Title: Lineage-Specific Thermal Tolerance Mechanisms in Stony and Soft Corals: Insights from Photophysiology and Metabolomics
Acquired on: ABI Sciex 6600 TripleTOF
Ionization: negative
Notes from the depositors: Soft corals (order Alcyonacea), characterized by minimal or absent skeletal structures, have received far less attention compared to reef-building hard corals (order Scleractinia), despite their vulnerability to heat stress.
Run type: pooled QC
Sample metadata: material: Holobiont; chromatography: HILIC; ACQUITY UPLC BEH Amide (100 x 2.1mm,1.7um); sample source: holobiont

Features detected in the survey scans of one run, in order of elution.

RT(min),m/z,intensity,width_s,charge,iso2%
0.66,816.502,4.8e6,4,-,-
0.66,153.031,4.4e6,12,-,-
0.66,453.370,4.2e6,3,-,-
0.66,185.046,4.2e6,11,-,-
0.66,181.062,4.0e6,8,-,-
0.66,241.072,2.7e6,5,-,-
0.67,680.514,1.2e7,3,1,-
0.67,319.228,1.2e7,4,-,-
0.67,819.530,9.9e6,5,-,-
0.67,737.452,7.9e6,3,-,-
0.67,839.498,7.7e6,5,-,-
0.67,767.263,7.7e6,4,-,-
0.67,767.488,7.4e6,3,-,-
0.67,225.186,7.2e6,3,-,-
0.67,696.510,6.1e6,3,-,-
0.67,865.514,5.8e6,4,1,-
0.67,347.259,5.4e6,3,-,-
0.67,441.322,4.8e6,3,-,-
0.67,268.083,4.7e6,5,-,-
0.67,642.215,4.0e6,9,-,-
0.67,315.197,3.8e6,3,-,-
0.67,789.484,3.2e6,4,-,-
0.68,750.553,9.0e6,3,1,-
0.68,393.130,5.9e6,3,-,-
0.68,110.036,4.1e6,4,-,-
0.68,528.260,3.0e6,3,-,-
0.68,761.451,2.3e6,3,-,-
0.69,313.014,1.0e7,5,-,-
0.69,165.092,9.1e6,5,-,-
0.69,269.024,6.9e6,5,-,-
0.69,87.020,6.4e6,13,-,-
0.69,79.030,5.9e6,4,-,-
0.69,148.040,5.8e6,7,-,-
0.69,99.020,5.0e6,12,-,-
0.69,321.109,4.4e6,4,-,-
0.69,208.025,2.9e6,9,-,-
0.69,142.027,2.8e6,10,-,-
0.70,215.056,1.1e7,7,-,-
0.70,196.910,8.9e6,5,-,-
0.70,201.040,8.0e6,11,-,-
0.70,487.253,3.4e6,3,-,-
0.72,155.035,1.1e7,11,-,-
0.72,236.023,5.4e6,9,-,-
0.72,253.029,4.9e6,5,-,-
0.72,100.999,2.9e6,13,-,-
0.72,308.982,2.0e6,5,-,-
0.72,311.295,1.8e6,4,-,-
0.73,215.002,5.9e6,9,-,-
0.73,240.051,3.3e6,13,-,-
0.73,307.265,2.6e6,3,-,-
0.73,112.999,1.9e6,10,-,-
0.73,185.065,1.7e6,6,-,-
0.74,134.000,6.5e6,77,-,-
0.74,123.020,2.5e6,7,-,-
0.75,149.987,1.5e7,5,-,-
0.75,379.983,8.7e6,11,-,-
0.75,209.077,8.3e6,7,-,-
0.75,183.030,6.4e6,7,-,-
0.75,212.064,4.5e6,5,-,-
0.75,129.970,2.3e6,11,-,-
0.75,274.003,2.2e6,13,-,-
0.75,225.077,1.8e6,5,-,-
0.75,791.566,1.5e6,7,-,-
0.76,97.029,1.1e7,10,-,-
0.76,285.073,7.9e6,12,-,-
0.76,90.010,6.7e6,6,-,-
0.76,258.050,6.4e6,4,-,-
0.76,135.020,6.4e6,19,-,-
0.76,122.976,6.4e6,7,-,-
0.76,269.249,5.3e6,5,-,-
0.76,267.233,5.0e6,4,-,-
0.76,441.103,3.3e6,3,-,-
0.76,222.041,2.5e6,9,-,-
0.76,157.051,1.9e6,13,-,-
0.77,221.057,1.2e7,9,-,-
0.77,546.112,6.6e6,6,-,-
0.77,121.017,4.5e6,14,-,-
0.77,200.020,4.2e6,11,-,-
0.77,198.006,2.3e6,11,-,-
0.77,245.013,2.1e6,12,-,-
0.77,169.015,2.0e6,10,-,-
0.77,427.136,1.8e6,4,-,-
0.77,76.019,1.8e6,10,-,-
0.78,386.109,8.7e6,7,-,-
0.78,148.004,5.4e6,9,-,-
0.78,411.312,4.9e6,3,-,-
0.78,121.004,3.7e6,73,-,-
0.78,191.083,3.6e6,10,-,-
0.78,125.012,3.2e6,7,-,-
0.78,105.046,2.3e6,14,-,-
0.78,539.098,1.9e6,3,-,-
0.78,380.110,1.8e6,10,-,-
0.79,241.217,1.5e7,3,1,-
0.79,148.924,9.3e6,9,-,-
0.79,106.041,5.6e6,13,-,-
0.79,494.117,4.1e6,7,-,-
0.79,414.229,3.5e6,3,-,-
0.79,299.202,2.4e6,5,-,-
0.79,269.212,2.3e6,8,-,-
0.79,589.215,2.3e6,5,-,-
